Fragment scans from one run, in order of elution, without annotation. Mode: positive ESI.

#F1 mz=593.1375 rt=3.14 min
Peak m/z = 121.029 123.040 139.038 151.037 173.058 193.050 281.136 289.070 291.083 292.084 301.070 303.084 307.146 308.154 423.100 441.116 442.121 443.124
int = 176 233 553 410 197 197 180 544 311 221 332 688 164 221 151 999 655 205

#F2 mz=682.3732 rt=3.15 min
Peak m/z = 103.020 147.043 191.068 235.098 321.164 323.148 337.103 337.195 338.106 341.155 365.133 366.135 367.137 427.116 441.669 587.305 629.356 631.379
int = 58 112 83 148 56 76 561 61 218 59 999 470 70 58 56 97 300 56

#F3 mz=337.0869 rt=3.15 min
Peak m/z = 111.038 125.017 135.119 151.095 166.084 194.071 196.845 209.118 231.139 232.095 233.189 255.132 280.187 283.148 284.147 301.161 321.145 335.180
int = 460 281 269 269 269 258 281 561 269 258 258 258 269 595 269 348 325 999

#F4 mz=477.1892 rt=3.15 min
Peak m/z = 133.060 150.066 195.075 197.063 199.075 207.079 213.089 215.082 219.083 223.076 224.080 233.129 259.112 279.135 280.139 297.145 298.150 363.160
int = 195 96 132 105 145 99 96 96 125 148 125 112 109 633 165 999 152 204

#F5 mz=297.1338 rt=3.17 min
Peak m/z = 105.032 106.073 107.047 108.049 133.063 134.066 135.079 157.099 177.089 191.106 199.147 201.121 219.140 237.092 257.246 279.136 279.200 280.140
int = 259 107 498 116 999 187 151 113 614 151 94 151 157 151 237 297 99 102

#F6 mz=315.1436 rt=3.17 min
Peak m/z = 101.907 105.032 105.067 106.035 107.047 108.051 115.051 121.060 122.072 133.063 134.067 149.058 150.060 160.077 177.089 191.106 195.101 313.164
int = 32 265 192 40 999 116 57 49 36 648 104 813 135 34 109 114 35 66

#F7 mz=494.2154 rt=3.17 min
Peak m/z = 107.047 108.053 133.063 134.065 149.058 151.038 177.094 181.049 199.054 205.017 225.144 283.157 297.146 298.152 314.083 315.157 316.160 317.166
int = 799 96 298 142 96 145 74 167 126 74 90 104 999 279 96 627 161 120

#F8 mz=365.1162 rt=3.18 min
Peak m/z = 133.063 138.061 143.093 147.045 149.023 159.107 181.047 195.100 201.054 217.165 243.100 252.074 271.097 303.156 309.203 310.161 313.098 363.174
int = 490 418 418 472 418 436 418 418 436 454 744 454 436 508 508 454 654 999

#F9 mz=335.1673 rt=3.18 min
Peak m/z = 105.029 106.034 117.074 138.063 149.058 149.127 150.061 201.957 209.091 217.177 223.085 227.013 237.144 251.128 259.133 261.112 317.140 320.196
int = 167 319 195 195 999 167 934 210 174 167 181 188 181 181 181 174 290 195

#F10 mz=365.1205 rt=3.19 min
Peak m/z = 122.034 122.074 128.063 129.046 133.062 135.081 137.058 151.072 163.074 184.066 185.112 203.103 209.092 213.109 295.131 296.138 327.155 363.176
int = 245 149 203 167 239 275 999 149 353 251 257 389 275 185 275 227 251 155

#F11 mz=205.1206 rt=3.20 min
Peak m/z = 105.041 105.070 108.112 117.003 119.050 121.063 152.050 158.008 161.100 163.026 163.936 178.120 179.119 185.099 187.110 197.107 198.091 203.137
int = 149 110 138 116 160 138 122 116 127 171 132 999 182 122 122 110 116 116

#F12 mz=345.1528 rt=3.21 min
Peak m/z = 105.032 106.036 137.058 139.032 140.044 153.052 163.073 164.078 181.048 205.134 230.072 240.052 283.033 311.139 312.184 325.091 326.091 343.098
int = 768 123 300 64 71 90 999 257 753 64 66 64 73 85 90 364 90 87

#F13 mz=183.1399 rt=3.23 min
Peak m/z = 97.062 99.039 107.085 108.019 110.032 121.070 137.095 141.057 153.051 155.062 156.040 156.136 157.140 163.102 164.137 171.068 180.929 181.047
int = 62 57 65 65 57 60 57 65 130 60 68 999 125 65 60 70 57 349

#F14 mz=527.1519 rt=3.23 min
Peak m/z = 125.060 140.045 153.053 154.060 155.067 181.048 182.050 185.079 186.081 199.056 200.062 233.076 275.091 283.078 325.087 343.099 344.106 365.129
int = 47 70 135 86 32 999 87 218 47 124 27 33 35 57 70 184 33 29

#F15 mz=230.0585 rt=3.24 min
Peak m/z = 99.043 105.032 106.034 109.065 149.058 150.061 151.061 160.991 181.071 183.034 185.799 188.145 197.008 207.053 211.094 211.134 212.098 213.098
int = 37 372 78 37 999 186 62 38 35 35 35 40 49 35 500 41 168 37

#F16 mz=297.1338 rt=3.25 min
Peak m/z = 105.033 131.048 165.067 189.070 190.076 202.079 211.072 218.070 219.079 223.073 224.076 231.077 237.090 251.106 257.246 261.126 279.135 280.141
int = 164 139 143 114 123 214 298 143 127 325 139 146 321 250 114 125 999 294

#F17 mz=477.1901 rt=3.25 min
Peak m/z = 181.066 195.079 199.076 205.095 211.073 219.080 223.073 237.089 250.094 251.104 267.155 279.134 280.139 281.145 297.145 298.151 299.150 315.158
int = 107 140 111 100 229 105 316 165 107 107 151 852 229 107 999 205 127 138

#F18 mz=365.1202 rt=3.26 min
Peak m/z = 105.037 139.072 183.096 199.014 211.128 237.110 243.099 264.085 277.117 279.107 307.149 309.160 310.175 321.849 349.200 363.130 363.173 363.316
int = 325 313 409 325 313 325 433 337 373 373 457 710 373 325 373 445 999 301

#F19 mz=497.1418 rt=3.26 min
Peak m/z = 107.050 125.058 151.036 153.053 169.047 185.077 186.083 275.086 279.134 295.077 297.147 299.168 313.086 314.094 337.104 338.100 343.077 495.250
int = 106 110 999 119 145 304 77 123 71 174 143 73 229 71 102 110 80 71

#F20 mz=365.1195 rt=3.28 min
Peak m/z = 99.044 141.048 143.000 153.086 170.055 215.102 219.135 227.124 231.075 243.099 247.088 251.125 264.058 277.106 328.218 331.113 349.194 363.176
int = 468 532 468 468 553 489 510 766 532 808 999 808 659 532 510 489 766 723

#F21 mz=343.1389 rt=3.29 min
Peak m/z = 96.054 105.031 109.099 139.008 163.074 164.076 165.078 191.100 197.015 207.140 217.089 261.089 278.158 289.218 298.065 310.123 312.104 327.180
int = 30 282 27 28 999 124 29 27 34 27 29 29 28 28 27 28 27 29

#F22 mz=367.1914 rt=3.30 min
Peak m/z = 112.990 195.099 201.093 209.073 211.069 223.093 227.123 251.123 252.126 256.780 283.130 291.150 309.163 310.171 349.189 365.134 365.191 365.227
int = 23 29 23 27 22 22 22 176 32 23 22 33 125 22 27 999 151 43

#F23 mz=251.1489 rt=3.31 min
Peak m/z = 97.062 99.041 121.065 133.010 135.080 159.062 159.112 177.165 181.052 190.094 192.095 195.127 208.112 213.083 217.092 219.068 249.106 249.144
int = 530 591 510 551 612 530 877 530 632 510 571 530 632 571 510 510 734 999

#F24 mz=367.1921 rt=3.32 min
Peak m/z = 115.052 123.049 163.074 195.093 221.115 233.077 251.123 252.127 265.149 271.169 309.164 348.093 357.090 365.134 365.189
int = 23 20 29 36 21 20 107 82 35 21 45 23 22 999 149

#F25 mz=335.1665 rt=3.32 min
Peak m/z = 105.031 123.042 139.008 149.058 149.096 150.062 151.092 200.068 231.093 235.036 235.085 238.088 245.090 249.040 264.160 275.095 319.133 333.153
int = 677 387 387 709 387 999 419 435 371 403 371 419 403 516 387 387 532 644

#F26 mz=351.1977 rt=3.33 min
Peak m/z = 101.059 143.031 147.066 149.093 151.093 192.073 236.116 245.143 256.127 268.077 274.084 293.130 317.172 327.095 332.192 333.197 349.156 349.198
int = 250 240 230 240 317 288 250 259 240 240 240 365 240 269 317 759 451 999

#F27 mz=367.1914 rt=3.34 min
Peak m/z = 91.051 185.112 186.054 213.051 227.178 243.091 250.259 251.123 252.126 291.150 293.138 303.104 309.166 313.064 325.135 359.224 365.133 365.188
int = 22 29 23 23 26 28 23 175 66 30 24 23 131 22 23 26 999 98

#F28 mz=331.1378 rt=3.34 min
Peak m/z = 105.032 105.068 123.035 137.056 143.107 149.057 150.063 167.139 181.068 207.098 213.108 253.122 255.096 259.168 277.176 278.177 287.124 329.196
int = 180 64 62 99 70 999 92 90 112 73 189 68 103 88 108 106 84 66

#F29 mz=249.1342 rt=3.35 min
Peak m/z = 91.051 113.055 157.060 173.136 175.062 175.110 197.112 201.113 208.120 210.095 220.096 221.126 232.131 237.104 239.107 240.095 247.082 247.127
int = 371 387 371 451 741 387 451 419 419 371 483 387 419 435 532 500 999 483

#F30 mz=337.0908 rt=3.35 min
Peak m/z = 150.100 159.077 161.097 170.053 184.101 195.098 199.119 200.057 218.071 219.106 230.067 251.127 253.056 265.175 285.221 295.038 313.110 335.180
int = 92 96 103 96 100 96 127 92 100 96 92 103 103 92 96 155 135 999

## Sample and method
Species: Homo sapiens
Acquired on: maXis
Material: skin swab
Project: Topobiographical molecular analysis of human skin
